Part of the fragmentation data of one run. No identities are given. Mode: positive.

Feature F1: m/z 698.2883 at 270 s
518.2257|2, 519.2301|1, 536.2375|7, 537.2383|2, 538.2334|1, 554.2516|1, 578.2421|1, 698.2884|100

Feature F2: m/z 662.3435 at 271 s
126.0214|9, 208.0636|6, 337.2524|18, 338.2557|5, 462.2669|100, 463.2705|28, 464.2686|8, 480.2776|20, 481.2806|6

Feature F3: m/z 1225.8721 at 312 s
355.2635|57, 356.2667|14, 373.2740|100, 374.2774|26, 391.2844|7, 799.5724|8, 800.5762|4, 817.5826|27, 818.5859|14

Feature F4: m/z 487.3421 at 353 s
95.0847|7, 133.0987|9, 181.1036|5, 247.1335|7, 265.1422|13, 409.1834|6, 411.1948|22, 412.2071|5, 429.2040|8, 431.2401|8, 433.3158|5, 449.2593|11, 485.3359|5, 487.3431|100

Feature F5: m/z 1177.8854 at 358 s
339.2684|6, 357.2790|100, 358.2822|26, 375.2893|18, 376.2928|5, 785.5927|15, 786.5956|8

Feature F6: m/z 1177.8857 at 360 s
339.2684|6, 357.2789|100, 358.2821|26, 375.2894|18, 376.2928|5, 785.5923|13, 786.5959|7

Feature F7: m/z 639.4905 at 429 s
84.9601|4, 321.2115|13, 339.2210|98, 340.2209|13, 345.2359|5, 357.2308|100, 358.2315|15, 359.2339|9, 375.2387|42, 376.2466|11, 377.2533|4, 639.4832|32

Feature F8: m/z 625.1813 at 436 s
477.9898|5, 540.0071|13, 622.0287|100, 623.0320|24

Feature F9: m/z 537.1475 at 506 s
73.0471|6, 75.0399|5, 91.0566|6, 149.0459|16, 207.0316|12, 223.0361|7, 223.0625|66, 224.0646|18, 225.0429|59, 226.0475|8, 227.0408|6, 256.2616|13, 266.9986|47, 267.9965|11, 268.9874|8, 281.0541|22, 282.2826|8, 283.0483|11, 285.0110|73, 286.0116|21, 287.0074|13, 299.0638|67, 300.0593|19, 301.0605|10, 303.0194|5, 355.0700|100, 356.0730|37, 357.0666|23, 358.0682|10, 359.0267|6, 363.1696|7, 371.1031|17, 372.1026|8, 373.0929|8, 374.0954|6, 497.2795|6

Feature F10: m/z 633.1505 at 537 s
149.0450|2, 162.9038|2, 223.0626|12, 225.0453|5, 226.0516|3, 268.9980|3, 281.0550|3, 283.2671|4, 285.0104|5, 286.0110|3, 287.0064|5, 299.0594|4, 300.0619|6, 301.0658|5, 311.2951|4, 341.0168|4, 355.0725|9, 356.0666|6, 357.0668|16, 358.0644|3, 361.0271|3, 372.1007|6, 373.0966|4, 431.0869|4, 432.0822|2, 633.1509|100

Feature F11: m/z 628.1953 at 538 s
73.0468|9, 149.0435|6, 207.0326|6, 223.0633|39, 224.0655|12, 225.0427|16, 226.0430|5, 266.9990|12, 268.9952|4, 281.0520|20, 282.0529|6, 283.0460|4, 285.0093|32, 286.0093|7, 299.0600|28, 300.0642|11, 301.0591|5, 341.0172|7, 355.0701|100, 356.0703|35, 357.0678|18, 358.0716|5, 359.0283|18, 360.0264|7, 371.1017|22, 372.1042|5, 429.0882|8, 431.0816|4

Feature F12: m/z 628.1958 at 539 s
73.0464|8, 167.0527|5, 207.0334|4, 223.0641|46, 224.0640|7, 225.0422|25, 266.9988|21, 268.0016|5, 281.0502|16, 282.0516|7, 285.0107|29, 286.0095|10, 287.0063|5, 297.0832|7, 299.0616|36, 300.0627|10, 301.0588|7, 303.0197|5, 341.0167|11, 342.0227|4, 355.0697|100, 356.0692|32, 357.0677|19, 359.0300|18, 360.0290|5, 371.1016|18, 372.1021|8, 373.0943|7, 429.0865|12, 430.0869|5

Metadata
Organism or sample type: Acinonyx jubatus
Instrument: maXis
Run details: health: healthy; treatment: pre-transition diet; material: feces
Title: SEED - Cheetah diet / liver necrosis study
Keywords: cheetah, liver, diet, food, fecal
Repository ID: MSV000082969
